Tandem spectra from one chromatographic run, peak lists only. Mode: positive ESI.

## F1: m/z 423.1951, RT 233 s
84.9556 <25>
123.0440 <30>
153.0975 <23>
167.0717 <55>
180.9825 <28>
196.0757 <25>
223.1591 <25>
237.0983 <25>
249.1390 <31>
251.1627 <34>
264.9828 <34>
323.1482 <28>
331.0547 <24>
335.2092 <51>
359.2299 <24>
367.2126 <29>
387.1979 <46>
405.2060 <25>
408.2224 <23>
421.1667 <30>
421.2094 <100>
421.2586 <47>

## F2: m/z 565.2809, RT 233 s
249.1387 <10>
251.1247 <7>
267.1199 <5>
322.1225 <6>
325.1572 <6>
334.2121 <5>
335.1671 <9>
336.1973 <6>
337.0660 <18>
337.1017 <100>
338.0664 <9>
338.0997 <13>
347.1779 <6>
358.1967 <5>
365.1273 <8>
400.1447 <6>
407.2134 <7>
488.1415 <5>
507.3036 <5>
519.2871 <4>
563.2697 <7>
563.2997 <7>

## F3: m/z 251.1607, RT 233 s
97.0590 <3>
119.0856 <3>
131.0413 <2>
143.0753 <4>
148.1147 <2>
149.0860 <4>
173.0959 <3>
179.1145 <3>
187.1190 <2>
191.1129 <3>
192.0883 <3>
199.0723 <4>
207.0500 <3>
209.0976 <5>
230.0502 <2>
231.0941 <2>
233.0759 <2>
233.1579 <2>
249.1350 <2>
251.1598 <100>

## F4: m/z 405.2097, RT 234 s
97.1040 <11>
126.0653 <13>
163.0745 <15>
189.1121 <16>
199.0784 <15>
199.0993 <11>
199.1272 <11>
217.0800 <17>
217.1143 <28>
217.1452 <22>
227.1271 <99>
231.1294 <11>
243.1306 <15>
245.1036 <13>
245.1370 <27>
246.1417 <20>
307.1625 <11>
385.2192 <24>
387.1999 <100>
388.2007 <27>
403.1548 <13>
403.1760 <13>

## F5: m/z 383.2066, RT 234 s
89.0615 <17>
99.0433 <60>
109.0426 <17>
185.1063 <25>
203.0677 <19>
223.0884 <17>
225.0865 <17>
237.1155 <18>
241.0943 <22>
251.1181 <27>
253.1340 <18>
259.1333 <49>
291.1101 <18>
305.1503 <18>
329.1594 <17>
351.2056 <31>
365.2177 <23>
366.2106 <19>
368.2229 <19>
381.1493 <19>
381.1957 <100>
381.2271 <37>

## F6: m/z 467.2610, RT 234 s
123.1197 <15>
153.0866 <18>
154.0245 <13>
175.1381 <14>
207.0857 <13>
221.1191 <14>
223.0998 <14>
225.0746 <13>
233.1619 <15>
235.1316 <13>
251.1253 <45>
251.1666 <30>
269.1597 <14>
349.1530 <14>
355.1241 <13>
395.2175 <13>
407.2039 <13>
434.2621 <13>
447.1781 <13>
452.2364 <13>
465.1933 <27>
465.2365 <100>

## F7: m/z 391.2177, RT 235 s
149.0207 <8>
157.0831 <11>
175.0862 <8>
189.1137 <12>
195.1070 <10>
213.1101 <17>
214.1121 <9>
217.1440 <20>
218.1477 <15>
231.0989 <11>
231.1260 <32>
233.0781 <12>
245.1368 <16>
249.1297 <8>
355.2152 <26>
356.2241 <12>
373.1447 <9>
373.2209 <100>
374.2317 <14>
389.1233 <10>
389.1578 <12>
389.1906 <25>

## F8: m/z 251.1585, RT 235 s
114.0988 <6>
121.0971 <6>
123.0399 <7>
124.8720 <2>
136.1197 <4>
158.9725 <10>
175.1124 <5>
177.1661 <5>
183.0752 <7>
189.1345 <7>
191.0915 <6>
193.0755 <6>
196.1213 <7>
207.1404 <6>
213.0504 <7>
231.0368 <7>
233.1548 <14>
234.1388 <7>
251.1600 <100>

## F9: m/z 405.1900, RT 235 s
145.0896 <18>
149.0548 <33>
150.0630 <20>
165.0955 <16>
183.1028 <21>
189.1170 <15>
217.0193 <15>
217.1533 <15>
219.0677 <17>
227.1075 <19>
243.1169 <29>
249.1020 <32>
254.1160 <16>
259.1915 <18>
261.0731 <15>
291.1194 <24>
316.9966 <14>
345.1539 <14>
373.2216 <15>
387.1829 <19>
403.1488 <29>
405.1862 <100>

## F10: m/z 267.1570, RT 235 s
110.0738 <6>
113.0346 <5>
124.0449 <7>
147.0978 <10>
153.0343 <8>
157.1011 <5>
195.1388 <5>
205.1567 <6>
205.2006 <6>
208.1503 <4>
221.1453 <6>
225.1405 <8>
227.1203 <7>
233.1129 <6>
244.0495 <6>
249.1070 <8>
249.1534 <8>
249.1857 <6>
251.1538 <9>
263.0769 <5>
265.1300 <5>
267.1551 <100>

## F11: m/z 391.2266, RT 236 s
85.0672 <10>
109.0979 <10>
125.0985 <12>
189.1016 <23>
203.1313 <9>
213.1146 <12>
227.1217 <17>
233.0694 <14>
245.1335 <33>
246.1485 <9>
306.1480 <9>
327.1611 <17>
348.2515 <9>
355.1839 <10>
355.2111 <24>
370.0630 <11>
371.1996 <14>
372.1593 <10>
373.2249 <100>
374.1679 <15>
374.2197 <27>
389.1822 <15>

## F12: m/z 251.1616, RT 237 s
93.0728 <6>
99.0267 <7>
151.0552 <7>
153.0539 <9>
163.1608 <4>
180.1019 <7>
185.1084 <12>
189.1222 <9>
207.1361 <6>
229.0332 <6>
234.1351 <9>
234.1635 <9>
235.1220 <7>
247.0862 <8>
251.1605 <100>

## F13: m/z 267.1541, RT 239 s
81.0702 <10>
99.0330 <5>
109.0660 <5>
121.0633 <5>
123.0796 <5>
175.0736 <5>
177.1260 <6>
181.1215 <5>
187.1380 <5>
189.1034 <6>
193.1066 <6>
209.1085 <4>
213.1265 <4>
214.9030 <4>
229.0812 <5>
234.1756 <4>
245.0491 <5>
249.1172 <7>
250.1136 <4>
251.1239 <4>
258.2513 <4>
267.1526 <100>

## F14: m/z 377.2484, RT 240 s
111.0451 <21>
123.1135 <20>
126.1046 <19>
140.0698 <23>
143.1062 <28>
161.1327 <24>
177.0769 <23>
187.0968 <32>
199.1450 <30>
213.1151 <18>
217.1408 <54>
218.1462 <19>
219.0220 <19>
227.1622 <26>
287.1074 <21>
341.2279 <23>
359.2014 <41>
359.2439 <100>
360.2448 <27>
360.2643 <26>
375.1414 <28>
375.1801 <57>

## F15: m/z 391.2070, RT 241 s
87.0467 <4>
123.0798 <4>
127.1175 <9>
179.1096 <4>
183.1059 <4>
189.1147 <3>
208.0567 <4>
209.0168 <5>
211.1354 <4>
213.0271 <4>
214.1113 <4>
217.1412 <4>
220.1058 <4>
227.0740 <4>
232.0610 <6>
245.1278 <4>
355.2128 <6>
371.2109 <6>
373.2065 <4>
389.1647 <6>
389.1958 <8>
391.2059 <100>

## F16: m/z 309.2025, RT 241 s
99.0331 <33>
104.9724 <29>
121.0645 <34>
121.1070 <33>
133.0572 <35>
135.0720 <27>
139.1178 <41>
161.0821 <30>
165.0953 <42>
177.0652 <38>
189.0889 <39>
191.1308 <39>
207.1500 <34>
255.1022 <36>
273.1800 <52>
275.2090 <39>
289.1428 <29>
291.1966 <86>
292.2030 <33>
293.2026 <60>
295.0817 <31>
307.1855 <100>

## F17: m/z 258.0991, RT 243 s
99.0865 <19>
105.0308 <37>
111.1182 <22>
135.0146 <33>
139.0662 <21>
149.1314 <24>
157.0839 <37>
160.9778 <39>
163.0721 <66>
164.0808 <100>
169.1254 <27>
171.1006 <19>
178.9611 <21>
179.1062 <26>
193.0251 <28>
197.0103 <45>
211.0267 <21>
215.0360 <20>
240.1086 <24>
243.1183 <39>
247.0677 <23>
255.0485 <22>

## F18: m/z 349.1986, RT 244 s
117.0691 <1>
151.0849 <2>
173.1214 <2>
215.1408 <2>
216.1858 <2>
229.0790 <1>
235.1342 <1>
248.0770 <1>
251.0904 <2>
251.1416 <1>
271.1651 <1>
284.0553 <2>
294.1918 <1>
297.0934 <2>
297.1998 <1>
312.2230 <1>
331.2074 <2>
333.1622 <2>
333.1992 <1>
347.1307 <2>
347.1847 <3>
349.1960 <100>

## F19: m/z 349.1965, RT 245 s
93.0699 <2>
99.0352 <3>
151.1026 <3>
161.1127 <3>
165.0803 <4>
181.0516 <3>
207.0970 <3>
207.1301 <2>
209.1274 <2>
219.1614 <3>
243.0952 <3>
251.1291 <5>
325.1408 <2>
333.1923 <5>
333.2173 <2>
333.2456 <3>
333.3091 <3>
340.1149 <3>
347.1611 <4>
347.1872 <6>
347.2254 <5>
349.1933 <100>

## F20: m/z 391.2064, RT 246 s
109.1043 <8>
167.0899 <6>
167.1070 <6>
168.1049 <5>
179.0936 <8>
180.0575 <5>
193.0869 <6>
204.0738 <6>
211.1267 <6>
229.0750 <5>
233.0354 <6>
267.0933 <7>
275.2061 <6>
281.1591 <6>
309.1404 <5>
355.2122 <6>
373.1995 <8>
375.1364 <7>
375.2429 <7>
389.1682 <11>
389.1917 <14>
391.2065 <100>

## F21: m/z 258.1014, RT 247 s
105.0261 <51>
115.0071 <32>
117.0777 <40>
117.0932 <45>
118.0915 <82>
123.0819 <31>
160.9823 <68>
163.0742 <45>
164.0814 <100>
165.0937 <31>
178.9707 <27>
179.0003 <28>
183.1014 <26>
189.0312 <31>
198.0095 <34>
215.0217 <71>
233.0341 <26>
239.1196 <36>
239.2276 <33>
240.1346 <56>
241.1224 <27>
258.1041 <83>

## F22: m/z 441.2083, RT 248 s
93.0699 <10>
119.0938 <6>
123.1201 <7>
125.0952 <6>
145.1004 <6>
153.0194 <8>
161.1286 <6>
171.1034 <6>
195.0993 <7>
222.1167 <7>
233.0783 <19>
238.9623 <6>
267.1656 <6>
301.0972 <10>
353.2110 <7>
380.9955 <6>
397.1641 <6>
407.2175 <9>
421.3086 <6>
439.1534 <7>
439.2269 <10>
441.2041 <100>

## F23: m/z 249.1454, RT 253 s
109.0694 <3>
173.0863 <4>
190.0570 <4>
206.0407 <5>
207.0664 <3>
215.0467 <2>
227.0752 <3>
230.1005 <2>
231.1199 <3>
231.1456 <4>
233.1581 <5>
239.0021 <3>
239.2414 <2>
246.0774 <3>
247.0861 <3>
247.1212 <4>
249.1439 <100>

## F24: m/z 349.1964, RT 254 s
93.0653 <11>
99.0424 <13>
105.0288 <13>
109.0852 <14>
109.0998 <14>
149.0567 <17>
165.1297 <19>
177.1642 <12>
181.1580 <16>
182.0997 <12>
189.0946 <12>
192.0745 <12>
234.0842 <11>
243.0918 <11>
289.1393 <11>
307.1463 <15>
311.2257 <17>
317.1331 <14>
339.1936 <12>
347.1537 <16>
347.1861 <37>
349.1976 <100>

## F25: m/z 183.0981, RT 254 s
81.0729 <10>
87.0990 <8>
105.0267 <7>
113.9587 <10>
115.9642 <6>
123.0361 <11>
135.0561 <7>
141.9622 <4>
159.9472 <8>
159.9651 <8>
165.0916 <11>
177.9434 <8>
177.9813 <6>
183.0983 <100>

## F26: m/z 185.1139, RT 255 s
99.0888 <29>
149.0835 <22>
163.1122 <21>
166.1264 <16>
168.1170 <16>
185.1107 <100>

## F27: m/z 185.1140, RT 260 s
99.0445 <8>
99.0699 <6>
101.0614 <12>
156.0735 <11>
162.0089 <9>
163.0869 <6>
168.1439 <3>
185.1150 <100>

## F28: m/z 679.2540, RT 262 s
285.1093 <6>
336.2118 <4>
337.0486 <6>
337.1043 <65>
338.1081 <12>
338.1910 <4>
343.2569 <4>
351.1812 <6>
351.2191 <6>
353.2213 <7>
363.1839 <4>
365.0438 <4>
365.1367 <100>
365.2068 <7>
366.0970 <8>
366.1411 <28>
367.1583 <6>
367.1854 <8>
367.2133 <10>
411.2142 <4>
677.3172 <6>
677.3491 <4>

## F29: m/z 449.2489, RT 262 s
97.1067 <28>
109.1010 <26>
119.0811 <26>
167.1030 <26>
193.1144 <31>
211.0830 <29>
227.1335 <27>
233.0964 <25>
245.1468 <26>
246.1298 <28>
263.1309 <30>
267.1309 <31>
307.1666 <35>
309.1594 <45>
319.1620 <27>
333.1680 <49>
415.2185 <52>
431.1980 <27>
433.2539 <28>
447.1647 <34>
447.2098 <100>
447.2653 <45>

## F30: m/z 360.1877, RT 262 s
105.0314 <10>
131.0280 <13>
137.0539 <8>
163.0518 <15>
163.0780 <100>
164.0791 <10>
175.0970 <10>
182.1146 <10>
184.1025 <9>
187.0999 <10>
193.1095 <8>
211.1320 <24>
245.0537 <8>
251.1620 <9>
281.1604 <11>
281.2030 <13>
288.0394 <8>
315.2019 <11>
316.1193 <8>
325.2037 <8>
340.2121 <9>
357.2403 <8>

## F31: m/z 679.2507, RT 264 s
163.0865 <4>
335.1791 <3>
335.2045 <3>
337.1031 <53>
338.1036 <7>
347.1888 <4>
349.1910 <4>
351.2108 <29>
352.2290 <5>
353.1406 <3>
353.1804 <7>
353.2290 <12>
354.2274 <5>
363.1618 <3>
363.1972 <4>
365.1336 <100>
365.1870 <6>
366.0784 <4>
366.1335 <21>
367.2038 <10>
471.2225 <3>
677.3799 <5>

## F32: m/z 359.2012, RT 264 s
113.0688 <13>
123.1206 <23>
128.0816 <16>
153.0885 <23>
156.9772 <14>
163.0754 <100>
164.0769 <15>
169.1116 <16>
171.1011 <14>
185.0799 <13>
190.1082 <13>
196.1432 <17>
216.0792 <17>
221.1130 <17>
241.1155 <17>
246.0596 <17>
311.2196 <14>
313.2127 <16>
317.1739 <15>
321.1432 <17>
325.2792 <13>
339.1421 <25>

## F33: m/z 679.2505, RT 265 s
139.0764 <4>
155.1141 <4>
207.0694 <5>
307.1714 <4>
335.1652 <6>
337.1041 <48>
337.2021 <7>
338.0987 <14>
339.1052 <8>
339.1789 <4>
351.1562 <11>
351.2142 <10>
353.2061 <8>
357.1982 <5>
363.1794 <9>
365.1356 <100>
365.1895 <4>
366.1398 <26>
367.1268 <9>
375.2111 <4>
387.2118 <4>
677.3568 <5>

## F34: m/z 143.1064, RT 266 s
107.0643 <15>
107.0839 <24>
125.0979 <25>
143.1089 <100>

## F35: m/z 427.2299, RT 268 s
95.0872 <34>
102.0552 <33>
105.0279 <38>
109.1014 <39>
165.0849 <48>
188.0808 <40>
193.1197 <43>
199.0988 <38>
209.1272 <53>
228.1341 <47>
230.9242 <33>
233.0830 <76>
265.1172 <45>
275.0917 <46>
375.1292 <33>
395.2355 <36>
403.1322 <35>
403.2852 <35>
407.2158 <43>
408.3035 <40>
411.2231 <35>
425.2083 <100>

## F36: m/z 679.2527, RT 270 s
177.0945 <3>
221.1114 <4>
231.1398 <4>
273.1577 <4>
337.0396 <4>
337.1047 <83>
337.1964 <3>
338.1091 <15>
349.2010 <6>
351.2135 <11>
353.2323 <4>
365.0289 <5>
365.1364 <100>
365.2098 <4>
366.1391 <23>
367.1397 <4>
367.2054 <11>
383.1520 <7>
409.2001 <5>
676.3412 <5>
677.3293 <5>
677.4114 <5>

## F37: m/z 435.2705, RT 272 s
162.0781 <4>
163.1118 <5>
171.1238 <5>
190.1170 <5>
209.0905 <6>
223.0961 <6>
227.1198 <6>
229.1076 <6>
233.0741 <6>
249.0978 <5>
249.1496 <5>
281.1013 <4>
282.1421 <4>
295.1543 <4>
375.1925 <4>
377.2122 <5>
389.2162 <4>
406.1530 <5>
415.1695 <4>
417.1709 <4>
433.2305 <31>
435.2685 <100>

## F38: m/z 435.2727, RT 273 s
133.0889 <3>
135.0699 <3>
177.0954 <4>
209.0789 <4>
213.1090 <5>
219.1004 <3>
223.0743 <4>
227.1315 <3>
233.0663 <4>
234.0852 <4>
237.0481 <5>
238.1429 <4>
277.1449 <4>
281.0860 <4>
287.1362 <4>
308.1373 <4>
351.1739 <4>
366.2130 <5>
377.2305 <4>
417.2283 <5>
433.2332 <10>
435.2696 <100>

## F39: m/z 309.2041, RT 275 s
99.0247 <32>
121.0917 <31>
123.0495 <33>
149.1015 <30>
165.0938 <54>
169.0043 <34>
171.1161 <30>
173.1191 <41>
193.1188 <57>
211.0594 <39>
217.0909 <34>
219.1453 <31>
233.1502 <33>
264.1057 <33>
267.1043 <34>
275.1817 <31>
275.2102 <38>
290.1540 <48>
291.1988 <64>
293.2192 <64>
307.1522 <51>
307.1926 <100>

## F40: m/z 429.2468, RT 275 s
98.9884 <48>
105.0384 <54>
185.1224 <43>
191.1232 <43>
229.0893 <55>
233.0717 <89>
234.1111 <41>
239.1330 <49>
241.1440 <81>
249.0625 <63>
249.1551 <62>
252.1096 <53>
256.1624 <57>
295.1190 <55>
318.9924 <57>
329.1045 <50>
359.2416 <46>
393.2409 <50>
395.2797 <61>
396.2765 <48>
413.2238 <57>
427.2107 <100>

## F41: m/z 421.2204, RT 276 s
138.0490 <10>
149.0536 <13>
164.1220 <13>
185.0414 <10>
187.0993 <15>
207.1028 <10>
213.1633 <10>
226.9796 <10>
245.1206 <12>
261.1093 <19>
280.1931 <10>
323.1432 <10>
337.0908 <10>
354.1532 <18>
375.2336 <12>
389.2320 <11>
401.1906 <10>
401.2469 <19>
403.2600 <18>
419.2051 <34>
419.2426 <77>
421.2182 <100>

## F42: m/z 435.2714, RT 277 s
95.0777 <5>
147.1120 <3>
172.1441 <3>
227.0908 <3>
227.1361 <3>
233.0587 <3>
243.1279 <3>
246.1413 <3>
247.0917 <3>
249.1449 <4>
295.2208 <3>
319.1746 <3>
321.1762 <3>
333.1927 <4>
400.2394 <3>
415.1248 <3>
415.2245 <5>
416.1910 <3>
418.2462 <3>
433.1129 <3>
433.2562 <23>
435.2715 <100>

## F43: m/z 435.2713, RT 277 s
118.9699 <4>
125.0857 <3>
125.0985 <4>
155.0722 <4>
161.0797 <4>
163.0780 <5>
175.0943 <4>
179.0574 <4>
183.0578 <4>
223.0987 <6>
227.1285 <9>
234.0805 <5>
243.1090 <4>
245.1443 <5>
265.1101 <5>
291.1021 <4>
357.2965 <4>
391.1750 <4>
416.2052 <4>
433.1699 <12>
433.2480 <25>
435.2666 <100>

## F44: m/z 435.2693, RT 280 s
135.1156 <3>
177.0966 <6>
207.1431 <3>
220.1394 <4>
228.1206 <4>
245.1470 <3>
267.1247 <4>
293.1721 <3>
335.1882 <3>
359.2950 <3>
365.1500 <3>
391.2139 <3>
397.2409 <3>
406.2970 <3>
415.1996 <3>
415.2353 <5>
415.2747 <4>
417.2560 <4>
425.1610 <3>
433.1857 <3>
433.2627 <15>
435.2682 <100>

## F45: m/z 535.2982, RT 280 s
113.0529 <24>
113.0952 <31>
169.0844 <36>
183.1014 <42>
184.0765 <27>
225.0832 <36>
261.1027 <38>
262.0981 <24>
267.1604 <35>
277.1725 <25>
282.0891 <25>
330.2343 <25>
335.1886 <34>
337.1056 <57>
353.2197 <31>
355.1974 <29>
419.2460 <100>
461.2575 <36>
477.2868 <36>
520.2570 <25>
533.2695 <85>
533.3068 <89>

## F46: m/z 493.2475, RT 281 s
119.0823 <20>
167.0542 <18>
192.0728 <18>
195.0488 <22>
237.1495 <21>
245.1300 <23>
249.1060 <100>
250.1308 <19>
289.1089 <19>
291.1913 <19>
292.0322 <21>
301.0946 <22>
305.1276 <25>
307.2191 <22>
315.1265 <24>
337.1113 <31>
365.2065 <22>
457.2456 <31>
474.2861 <20>
490.2828 <37>
491.1956 <21>
491.2608 <85>

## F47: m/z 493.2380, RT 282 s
125.0534 <10>
130.0371 <7>
169.0513 <9>
175.1154 <7>
183.1015 <7>
212.1305 <8>
231.1793 <11>
247.1205 <8>
249.1173 <26>
251.1184 <10>
279.2262 <7>
293.1549 <8>
335.2059 <8>
337.0951 <11>
366.1923 <8>
392.2016 <9>
417.2347 <8>
418.2235 <8>
475.2678 <7>
491.2645 <22>
491.2993 <28>
493.2436 <100>

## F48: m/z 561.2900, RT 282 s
165.0606 <23>
213.0983 <50>
213.1261 <22>
214.1205 <21>
227.1269 <70>
228.1358 <32>
290.1342 <21>
299.1231 <26>
337.1074 <100>
338.1187 <21>
353.0837 <25>
354.1107 <24>
369.2074 <30>
373.1847 <27>
387.1964 <41>
401.2163 <48>
403.1990 <23>
489.2507 <24>
525.2651 <51>
543.2889 <37>
559.2469 <23>
559.3292 <27>

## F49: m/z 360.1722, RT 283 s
83.0500 <24>
99.0851 <19>
105.0373 <24>
111.0743 <20>
143.1119 <44>
149.0439 <21>
161.0984 <42>
163.0777 <100>
177.1573 <21>
187.1520 <31>
197.1170 <22>
207.0587 <17>
211.0711 <27>
211.1318 <28>
237.1551 <19>
241.1615 <18>
249.1869 <19>
276.2101 <19>
295.2109 <18>
305.1306 <20>
309.2043 <19>
328.1846 <18>

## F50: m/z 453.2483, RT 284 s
123.0843 <2>
149.0750 <2>
175.1209 <2>
181.1268 <2>
183.1053 <2>
185.0739 <2>
209.1154 <3>
227.1309 <4>
233.1155 <2>
237.1667 <3>
263.2058 <2>
268.1863 <3>
294.2158 <2>
301.1191 <2>
333.1642 <3>
357.0974 <3>
401.2426 <2>
417.2834 <2>
438.2574 <2>
451.2105 <6>
451.2522 <18>
453.2453 <100>

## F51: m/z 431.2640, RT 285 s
125.0975 <10>
132.0508 <10>
157.1334 <10>
171.0942 <14>
173.1146 <10>
187.1353 <15>
189.0744 <10>
189.1145 <18>
205.1028 <11>
207.0957 <10>
227.1269 <90>
228.1285 <17>
243.1419 <20>
244.1317 <10>
244.1635 <22>
245.1440 <57>
261.0906 <10>
413.2473 <100>
414.2619 <33>
429.1867 <12>
429.2503 <18>
429.2866 <21>

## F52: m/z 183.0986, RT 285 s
85.0641 <60>
88.9270 <35>
95.0897 <100>
113.0589 <54>
141.9221 <69>
142.0934 <41>
148.9724 <67>
159.9332 <47>
159.9699 <47>
165.0947 <73>
165.1322 <58>
167.1434 <57>

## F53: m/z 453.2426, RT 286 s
121.0701 <11>
121.1073 <12>
153.0212 <17>
163.1113 <12>
167.0675 <16>
189.0951 <18>
209.0511 <14>
215.0859 <12>
227.1317 <11>
253.1157 <14>
263.1103 <14>
263.1583 <14>
289.1713 <11>
292.0740 <12>
302.9837 <13>
324.1974 <24>
335.2177 <11>
403.0990 <12>
435.2899 <16>
451.1776 <24>
451.2672 <76>
453.2390 <100>

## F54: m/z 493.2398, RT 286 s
145.0935 <9>
167.0654 <8>
195.1080 <8>
195.1390 <8>
219.1084 <8>
222.1596 <9>
237.0652 <9>
245.0763 <8>
245.1400 <10>
252.1798 <11>
267.0607 <8>
273.1834 <9>
283.1569 <8>
284.0906 <10>
321.1634 <13>
333.1658 <8>
349.1436 <9>
490.2447 <12>
491.2404 <33>
491.2596 <37>
491.3145 <17>
493.2459 <100>

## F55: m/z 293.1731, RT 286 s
99.0472 <12>
111.0826 <11>
117.0719 <18>
123.0443 <12>
137.0880 <16>
138.0436 <12>
139.0229 <12>
144.1051 <17>
149.0421 <11>
169.1029 <11>
172.0828 <17>
183.0961 <13>
229.1647 <12>
230.0778 <12>
231.0271 <18>
252.0819 <11>
257.1854 <12>
271.0973 <15>
275.1968 <14>
291.1737 <13>
291.2061 <12>
293.1723 <100>

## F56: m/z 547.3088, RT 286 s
135.0803 <19>
171.0977 <17>
213.0976 <18>
227.1277 <26>
245.1410 <26>
261.1103 <21>
301.1708 <17>
325.1108 <17>
337.1043 <100>
338.1068 <45>
341.1964 <19>
359.1624 <18>
359.2024 <38>
369.2275 <23>
373.1988 <29>
387.2064 <36>
387.2396 <30>
401.2172 <18>
511.2755 <17>
529.2474 <25>
529.2937 <30>
545.2768 <26>

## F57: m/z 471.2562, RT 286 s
107.0860 <47>
165.1087 <42>
169.0880 <54>
177.1299 <39>
179.1258 <39>
197.1065 <55>
227.1321 <57>
228.1339 <61>
245.1464 <100>
246.1426 <37>
261.0690 <37>
261.1108 <75>
265.1476 <52>
275.0435 <38>
277.1906 <41>
357.1203 <39>
435.2757 <44>
455.2016 <70>
455.2691 <39>
468.3038 <37>
469.2362 <69>
469.2805 <55>

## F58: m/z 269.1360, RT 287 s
95.0906 <11>
99.0443 <5>
109.1054 <12>
111.0734 <7>
113.0938 <17>
121.0067 <4>
121.1003 <11>
150.0966 <11>
173.0964 <9>
173.1130 <5>
195.0304 <8>
209.1234 <10>
210.9818 <10>
216.1165 <16>
231.2073 <14>
235.1831 <14>
245.0472 <12>
251.1913 <17>
252.2034 <11>
253.1781 <12>
267.1445 <27>
269.1397 <100>

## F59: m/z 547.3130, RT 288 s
125.0900 <8>
163.1424 <8>
165.0838 <8>
183.0737 <9>
189.0834 <8>
227.1259 <19>
233.0787 <17>
233.1032 <10>
245.1367 <9>
261.1136 <14>
293.1716 <11>
337.1044 <100>
338.1070 <22>
359.2000 <17>
369.2106 <10>
387.1762 <8>
411.2102 <8>
529.2810 <18>
544.2650 <10>
545.2170 <12>
545.2730 <20>
545.3058 <22>

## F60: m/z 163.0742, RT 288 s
105.0164 <10>
105.0321 <35>
106.8527 <10>
136.0602 <16>
163.0732 <100>

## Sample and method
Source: Homo sapiens
MS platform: maXis
Study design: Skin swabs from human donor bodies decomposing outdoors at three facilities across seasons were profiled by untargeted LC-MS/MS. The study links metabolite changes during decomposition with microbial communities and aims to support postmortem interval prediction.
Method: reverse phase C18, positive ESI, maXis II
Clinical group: deceased
Extract: 80% methanol
Treatment: decomposition of donor body outdoors
Material: skin swab
Study: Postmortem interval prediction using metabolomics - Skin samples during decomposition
